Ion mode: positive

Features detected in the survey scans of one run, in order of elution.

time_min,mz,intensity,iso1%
16.98,537.161,9.6e1,-
16.98,483.459,6.7e1,-
16.98,382.330,5.0e1,-
16.98,500.512,4.5e1,-
16.99,642.574,1.4e2,-
16.99,584.494,1.4e2,-
16.99,461.372,1.0e2,-
16.99,541.542,8.7e1,-
16.99,611.615,7.5e1,-
16.99,661.629,7.0e1,-
16.99,291.253,5.0e1,-
16.99,796.674,3.5e1,-
17.00,517.433,1.0e2,-
17.00,514.518,5.5e1,-
17.01,601.498,1.5e2,-
17.01,575.515,1.4e2,-
17.01,384.344,7.1e1,-
17.01,753.619,5.6e1,-
17.01,427.303,3.9e1,-
17.01,321.310,1.6e2,-
17.01,466.420,1.4e2,-
17.01,760.196,9.7e1,-
17.01,583.479,7.7e1,-
17.01,694.603,7.6e1,-
17.01,666.558,6.7e1,-
17.01,584.601,4.6e1,-
17.02,633.589,1.3e2,-
17.02,476.409,1.1e2,-
17.02,392.302,9.2e1,-
17.02,406.327,8.0e1,-
17.02,250.178,6.7e1,-
17.02,660.477,6.1e1,-
17.02,377.293,5.3e1,-
17.02,780.660,4.8e1,-
17.03,678.671,1.3e2,-
17.03,700.551,1.2e2,-
17.03,635.607,1.2e2,-
17.03,712.600,1.1e2,-
17.03,639.538,1.1e2,-
17.03,488.404,1.1e2,-
17.03,312.323,1.0e2,-
17.03,475.388,9.7e1,-
17.03,436.378,9.6e1,-
17.03,460.375,8.5e1,-
17.03,741.621,5.6e1,-
17.04,759.202,1.5e2,65
17.04,379.298,1.3e2,-
17.04,479.412,1.2e2,-
17.04,476.405,1.2e2,-
17.04,645.589,1.1e2,-
17.04,667.564,8.0e1,-
17.04,417.311,7.0e1,-
17.04,711.603,6.8e1,-
17.04,653.649,6.4e1,-
17.04,704.521,5.2e1,-
17.04,758.583,4.6e1,-
17.05,699.580,1.3e2,-
17.05,657.560,1.3e2,-
17.05,696.610,1.1e2,-
17.05,489.403,1.0e2,-
17.05,569.462,9.2e1,-
17.05,397.338,8.6e1,-
17.05,484.479,8.4e1,-
17.05,486.390,8.1e1,-
17.05,644.476,6.4e1,-
17.05,525.395,4.9e1,-
17.05,612.165,4.5e1,-
17.06,698.594,1.5e2,-
17.06,626.549,1.5e2,-
17.06,525.500,1.5e2,-
17.06,635.604,1.5e2,-
17.06,519.450,1.4e2,-
17.06,658.609,1.4e2,-
17.06,545.460,1.3e2,-
17.06,671.562,1.3e2,-
17.06,511.479,1.2e2,-
17.06,597.592,1.0e2,-
17.06,663.629,1.0e2,-
17.06,513.405,1.0e2,-
17.06,514.420,9.6e1,-
17.06,583.469,9.2e1,-
17.06,702.656,9.1e1,-
17.06,397.332,7.6e1,-
17.06,706.694,6.7e1,-
17.06,694.707,5.7e1,-
17.06,782.659,5.6e1,-
17.06,427.391,5.0e1,-
17.06,772.222,4.9e1,-
17.06,567.554,1.5e2,-
17.06,544.467,1.5e2,-
17.06,479.420,1.4e2,-
17.06,627.529,1.3e2,-
17.06,682.599,1.3e2,-
17.06,515.413,1.2e2,-
17.06,380.320,1.0e2,-
17.06,665.636,9.1e1,-
17.06,429.309,8.8e1,-
17.06,514.520,5.9e1,-
17.06,413.270,5.8e1,-
17.06,772.209,4.3e1,-
17.07,686.615,1.5e2,-
17.07,533.469,1.3e2,-
17.07,465.404,1.2e2,-
17.07,459.341,1.1e2,-
17.07,411.349,9.1e1,-
17.07,423.351,8.9e1,-
17.07,392.296,8.7e1,-
17.07,368.308,6.3e1,-
17.07,745.570,6.1e1,-
17.07,291.249,5.7e1,-
17.07,567.431,5.6e1,-
17.07,687.520,4.6e1,-
17.07,432.351,3.8e1,-
17.08,637.613,1.3e2,-
17.08,437.376,1.1e2,-
17.08,666.661,9.9e1,-
17.08,415.294,9.6e1,-
17.08,435.358,8.3e1,-
17.08,486.382,8.3e1,-
17.08,554.445,8.0e1,-
17.08,513.511,7.0e1,-
17.08,790.574,6.9e1,-
17.08,703.676,5.9e1,-
17.08,612.635,4.8e1,-
17.08,667.677,4.4e1,-
17.08,195.123,4.1e1,-
17.09,511.487,1.3e2,-
17.09,623.608,1.2e2,-
17.09,462.391,1.1e2,-
17.09,273.166,1.0e2,-
17.09,655.552,1.0e2,-
17.09,641.551,1.0e2,-
17.09,701.554,1.0e2,-
17.09,501.394,8.6e1,-
17.09,102.091,8.6e1,-
17.09,754.631,6.8e1,-
17.10,603.540,1.5e2,-
17.10,527.419,1.3e2,-
17.10,643.557,1.2e2,-
17.10,569.571,1.1e2,-
17.10,746.560,9.4e1,-
17.10,405.312,9.2e1,-
17.10,584.591,7.4e1,-
17.10,714.670,6.4e1,-
17.11,467.412,1.3e2,-
17.11,461.372,1.1e2,-
17.11,425.369,1.0e2,-
17.11,661.626,1.0e2,-
17.11,541.431,1.0e2,-
17.11,669.564,1.0e2,-
17.11,447.356,9.6e1,-
17.11,610.504,7.0e1,-
17.11,556.568,6.9e1,-
17.11,619.428,5.9e1,-
17.11,427.292,3.6e1,-
17.12,531.435,1.5e2,-
17.12,631.573,1.3e2,-
17.12,647.609,1.2e2,-
17.12,583.586,1.1e2,-
17.12,393.312,1.1e2,-
17.12,555.436,9.5e1,-
17.12,677.653,8.8e1,-
17.12,381.317,8.4e1,-
17.12,457.342,7.0e1,-
17.12,617.555,1.5e2,-
17.12,476.408,1.4e2,-
17.12,686.628,1.3e2,-
17.12,477.404,1.2e2,-
17.12,685.577,1.1e2,-
17.12,704.678,1.1e2,-
17.12,616.448,9.1e1,-
17.12,759.210,8.7e1,-
17.12,570.586,8.0e1,-
17.12,411.354,7.5e1,-
17.12,701.543,7.3e1,-
17.12,661.497,7.0e1,-
17.12,577.379,6.9e1,-
17.12,313.231,6.8e1,-
17.12,403.296,6.7e1,-
17.12,456.441,6.3e1,-
17.12,768.674,5.5e1,-
17.12,772.584,5.1e1,-
17.12,718.536,4.6e1,-
17.13,692.670,1.1e2,-
17.13,568.457,1.0e2,-
17.13,474.389,1.0e2,-
17.13,700.652,9.1e1,-
17.13,617.450,7.4e1,-
17.13,639.637,6.9e1,-
17.13,689.645,6.6e1,-
17.13,811.669,3.4e1,-
17.14,485.377,1.5e2,-
17.14,465.406,1.3e2,-
17.14,649.620,1.3e2,-
17.14,585.476,1.3e2,-
17.14,459.348,9.9e1,-
17.14,394.337,9.7e1,-
17.14,420.336,9.0e1,-
17.14,406.332,6.6e1,-
17.14,533.351,5.9e1,-
17.14,458.359,5.6e1,-
17.14,291.248,4.6e1,-
17.15,487.372,1.3e2,-
17.15,491.419,1.3e2,-
17.15,501.396,1.1e2,-
17.15,569.463,9.8e1,-
17.15,500.513,5.3e1,-
17.16,587.502,1.5e2,-
17.16,688.639,1.4e2,-
17.16,517.433,1.4e2,-
17.16,335.274,1.2e2,-
17.16,597.488,1.1e2,-
17.16,645.597,1.1e2,-
17.16,484.480,9.2e1,-
17.16,446.344,8.3e1,-
17.16,720.708,6.2e1,-
17.16,367.310,5.9e1,-
17.16,428.409,5.4e1,-
17.16,801.628,5.1e1,-
17.16,358.258,4.7e1,-
17.16,182.190,4.7e1,-
17.16,800.628,4.6e1,-
17.16,103.958,3.4e1,-
17.17,584.488,1.6e2,-
17.17,629.536,1.3e2,-
17.17,631.582,1.1e2,-
17.17,439.384,1.1e2,-
17.17,652.660,1.1e2,52
17.17,707.470,6.1e1,-
17.17,682.616,1.2e2,-
17.17,616.456,9.9e1,-
17.17,623.513,6.8e1,-
17.17,500.401,6.8e1,-
17.17,434.363,6.7e1,-
17.17,705.523,6.2e1,-
17.17,444.342,5.6e1,-
17.18,557.446,1.3e2,-
17.18,598.514,1.2e2,-
17.18,451.386,1.2e2,-
17.18,513.408,1.1e2,-
17.18,675.632,8.7e1,-
17.18,421.339,8.1e1,-
17.18,704.683,7.8e1,-
17.18,733.520,7.6e1,-
17.18,383.327,6.0e1,-
17.19,450.394,1.3e2,-
17.19,599.505,1.3e2,-
17.19,637.617,1.2e2,-
17.19,613.510,1.2e2,-
17.19,465.400,1.2e2,-
17.19,467.423,1.2e2,-
17.19,488.395,1.1e2,-
17.19,437.373,1.1e2,-
17.19,408.352,1.1e2,-
17.19,422.364,9.6e1,-
17.19,541.544,8.0e1,-
17.19,217.106,7.3e1,-
17.19,653.542,7.1e1,-
17.19,406.327,5.6e1,-
17.19,716.525,5.5e1,-
17.19,660.476,5.3e1,-
17.19,418.323,4.6e1,-
17.20,547.484,1.4e2,-
17.20,498.491,1.3e2,45
17.20,668.580,1.2e2,-
17.20,661.616,1.1e2,-
17.20,420.336,1.1e2,-
17.20,688.524,1.0e2,-
17.20,415.298,9.1e1,-
17.20,744.561,7.5e1,-
17.20,382.330,5.8e1,-
17.20,725.624,5.1e1,-
17.20,793.530,5.1e1,-
17.20,215.124,4.7e1,-
17.20,757.622,4.4e1,-
17.21,623.612,1.5e2,-
17.21,533.466,1.4e2,-
17.21,559.479,1.3e2,-
17.21,680.471,1.2e2,-
17.21,766.542,1.2e2,-
17.21,685.420,1.1e2,40
17.21,732.501,9.6e1,-
17.21,411.347,8.0e1,-
17.22,490.422,1.5e2,-
17.22,443.328,9.9e1,-
17.22,788.601,7.3e1,-
17.22,681.463,7.1e1,-
17.23,497.467,1.3e2,-
17.23,453.405,1.2e2,-
17.23,489.407,9.5e1,-
17.23,515.424,9.1e1,-
17.23,403.298,6.0e1,-
17.23,758.211,5.3e1,-
17.23,398.357,5.1e1,-
17.23,495.451,1.4e2,-
17.23,421.346,8.3e1,-
17.23,722.527,6.5e1,-
17.23,542.550,5.9e1,-
17.23,354.292,5.4e1,-
17.24,654.574,1.3e2,-
17.24,746.549,1.2e2,-
17.24,462.395,1.2e2,-
17.24,641.541,1.2e2,-
17.24,366.314,1.1e2,-
17.24,502.425,1.0e2,-
17.24,706.672,1.0e2,-
17.24,429.309,1.0e2,-
17.24,448.377,9.7e1,-
17.24,409.348,7.2e1,-
17.24,456.432,6.8e1,-
17.24,727.619,6.8e1,-
17.24,383.327,6.8e1,-
17.24,760.554,4.5e1,-
17.24,485.476,4.2e1,-
17.25,635.603,1.5e2,-
17.25,597.601,1.1e2,-
17.25,685.600,1.0e2,-
17.25,541.531,1.0e2,-
17.25,394.333,9.5e1,-
17.25,639.524,8.3e1,-
17.25,701.550,8.2e1,-
17.25,570.574,7.5e1,-
17.25,514.523,6.6e1,-
17.25,761.592,5.1e1,-
17.25,744.712,4.6e1,-
17.25,428.419,4.4e1,-
17.25,816.604,4.4e1,-
17.26,696.597,1.1e2,-
17.26,488.396,1.1e2,-
17.26,704.665,1.1e2,-
17.26,720.699,8.0e1,-
17.26,724.609,7.7e1,-
17.26,677.649,7.3e1,-
17.27,598.506,1.5e2,-
17.27,557.455,1.4e2,-
17.27,459.344,1.2e2,-
17.27,443.326,1.1e2,-
17.27,583.460,9.0e1,-
17.27,434.360,7.6e1,-
17.27,471.356,7.4e1,-
17.27,639.644,6.7e1,-
17.27,577.380,5.8e1,-
17.27,772.570,4.7e1,-
17.27,103.958,3.7e1,-
17.28,517.433,1.4e2,-
17.28,502.417,1.2e2,-
17.28,498.484,1.2e2,45
17.28,449.376,1.1e2,-
17.28,393.314,1.1e2,-
17.28,663.626,1.1e2,-
17.28,555.551,9.7e1,-
17.28,694.689,7.9e1,-
17.28,359.235,4.5e1,-
17.28,507.452,1.6e2,-
17.28,690.661,1.5e2,-
17.28,585.482,1.4e2,-
17.28,688.642,1.3e2,-
17.28,678.656,1.2e2,-
17.28,659.611,9.0e1,-
17.28,716.677,8.2e1,55
17.28,711.603,7.3e1,-
17.28,457.345,5.7e1,-
17.28,458.352,4.6e1,-
17.28,322.288,4.6e1,-
17.28,195.124,4.1e1,-
17.29,490.426,1.5e2,-
17.29,467.418,1.2e2,-
17.29,645.585,1.1e2,-
17.29,423.344,9.6e1,-
17.29,501.406,9.5e1,-
17.29,483.375,7.2e1,-
17.29,371.272,6.7e1,-
17.29,581.448,5.6e1,-
17.29,610.170,5.6e1,-
17.29,689.175,4.7e1,-
17.29,704.521,4.5e1,-
17.30,623.612,1.3e2,-
17.30,569.453,9.8e1,-
17.30,395.326,8.2e1,-
17.30,665.653,7.7e1,-
17.30,405.307,7.5e1,-
17.30,644.477,6.0e1,-
17.31,706.700,8.1e1,-
17.31,555.453,7.9e1,-
17.31,403.292,6.2e1,-
17.31,832.211,5.5e1,-
17.31,499.498,5.3e1,-
17.32,505.427,1.4e2,-
17.32,451.389,1.4e2,-
17.32,617.553,1.4e2,-
17.32,702.526,1.4e2,-
17.32,497.472,1.1e2,-
17.32,407.325,9.4e1,-
17.32,790.590,6.7e1,-
17.32,747.552,6.4e1,-
17.32,418.329,4.7e1,-
17.33,575.518,1.4e2,-
17.33,702.533,1.4e2,-
17.33,583.581,1.1e2,-
17.33,501.400,9.8e1,-
